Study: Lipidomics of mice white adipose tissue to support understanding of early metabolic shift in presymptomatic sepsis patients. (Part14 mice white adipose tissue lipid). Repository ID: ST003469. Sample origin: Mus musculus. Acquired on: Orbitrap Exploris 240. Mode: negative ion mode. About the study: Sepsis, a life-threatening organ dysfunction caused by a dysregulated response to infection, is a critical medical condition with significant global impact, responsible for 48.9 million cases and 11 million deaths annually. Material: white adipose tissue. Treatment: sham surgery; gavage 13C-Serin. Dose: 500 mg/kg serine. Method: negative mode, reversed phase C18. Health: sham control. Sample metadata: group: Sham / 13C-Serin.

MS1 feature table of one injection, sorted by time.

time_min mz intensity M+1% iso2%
13.98 1192.163 8.1e5 100 -
13.98 757.583 7.3e5 49 -
13.98 1202.193 6.3e5 - -
13.98 1184.131 3.6e5 98 84
13.98 1303.215 2.4e5 - -
13.98 926.654 2.3e5 - -
13.98 951.163 1.8e5 76 -
13.98 1383.211 1.7e5 - -
13.99 848.637 2.4e5 - -
13.99 1182.132 1.7e5 105 -
13.99 1216.227 1.6e5 - -
14.00 1305.210 2.0e5 - -
14.00 806.607 1.9e5 - -
14.00 1379.222 1.8e5 - -
14.01 297.153 2.1e5 - -
14.01 1133.132 1.8e5 - -
14.01 1082.243 1.6e5 - -
14.01 1366.147 1.6e5 - -
14.02 875.686 4.1e5 46 -
14.02 1114.227 2.6e5 - -
14.02 1338.070 2.4e5 123 -
14.02 1320.145 2.1e5 110 77
14.02 1364.144 1.9e5 - -
14.02 1266.066 1.8e5 - -
14.02 1354.111 1.7e5 76 -
14.02 1291.157 1.6e5 - -
14.03 1120.241 1.3e6 70 31
14.03 1235.256 7.3e5 69 -
14.03 1330.041 6.7e5 82 66
14.03 1125.208 6.1e5 96 93
14.03 996.078 6.0e5 72 46
14.03 1233.264 5.2e5 106 -
14.03 995.078 4.9e5 - -
14.03 1037.234 4.4e5 98 -
14.03 637.589 4.3e5 39 -
14.03 1328.043 2.9e5 114 -
14.03 1319.142 1.6e5 - -
14.04 1414.161 2.3e5 - -
14.04 1182.112 1.6e5 - -
14.05 1206.260 1.1e6 105 79
14.05 1205.261 8.6e5 - -
14.05 1211.257 1.5e5 - -
14.06 205.840 1.8e5 - -
14.08 720.371 3.4e5 - -
14.08 1413.158 2.0e5 - -
14.08 710.630 1.9e5 51 -
14.08 207.837 1.7e5 - -
14.08 261.892 1.6e5 - -
14.09 1180.202 5.0e5 66 43
14.09 1405.128 1.8e5 69 69
14.10 756.591 5.6e5 49 -
14.10 1268.072 2.6e5 107 -
14.11 1153.191 1.4e6 79 -
14.11 1151.194 7.3e5 - -
14.11 1214.128 6.0e5 112 -
14.11 1371.163 3.6e5 - -
14.11 652.588 3.3e5 - -
14.11 1185.181 2.7e5 108 105
14.11 708.615 2.2e5 - -
14.12 1229.204 1.2e6 98 95
14.12 1150.138 9.9e5 60 49
14.12 1152.195 9.2e5 - -
14.12 1149.144 7.6e5 - -
14.12 1206.101 7.0e5 81 50
14.12 1204.099 4.9e5 103 -
14.12 1156.186 4.5e5 - -
14.12 1139.241 4.0e5 94 97
14.12 1140.108 3.8e5 87 79
14.12 936.112 3.0e5 93 42
14.12 935.111 3.0e5 - -
14.12 1138.107 2.9e5 68 -
14.12 221.025 2.1e5 - -
14.13 842.672 4.0e5 64 -
14.13 847.690 3.2e5 55 -
14.13 219.845 2.2e5 - -
14.13 1347.155 1.9e5 49 -
14.13 371.901 1.7e5 - -
14.13 1174.208 1.6e5 - -
14.14 1322.249 4.0e5 - -
14.14 995.078 3.6e5 97 86
14.14 1372.174 3.1e5 76 -
14.14 1422.180 2.6e5 107 76
14.14 389.077 2.5e5 - -
14.14 1421.179 1.8e5 - -
14.15 1243.238 7.4e5 87 61
14.15 521.083 7.2e5 44 -
14.15 1242.237 5.7e5 - -
14.15 1319.257 5.1e5 107 -
14.15 1241.237 4.2e5 - -
14.15 1260.174 2.6e5 - -
14.15 1296.144 2.1e5 - -
14.15 1271.246 2.1e5 - -
14.15 1344.161 2.1e5 123 -
14.15 1284.195 1.8e5 111 92
14.15 1258.173 1.7e5 118 -
14.16 1143.208 3.2e5 105 106
14.16 611.133 2.1e5 - -
14.17 1400.179 8.7e5 110 -
14.17 1102.189 3.7e5 61 -
14.17 1407.187 3.0e5 - -
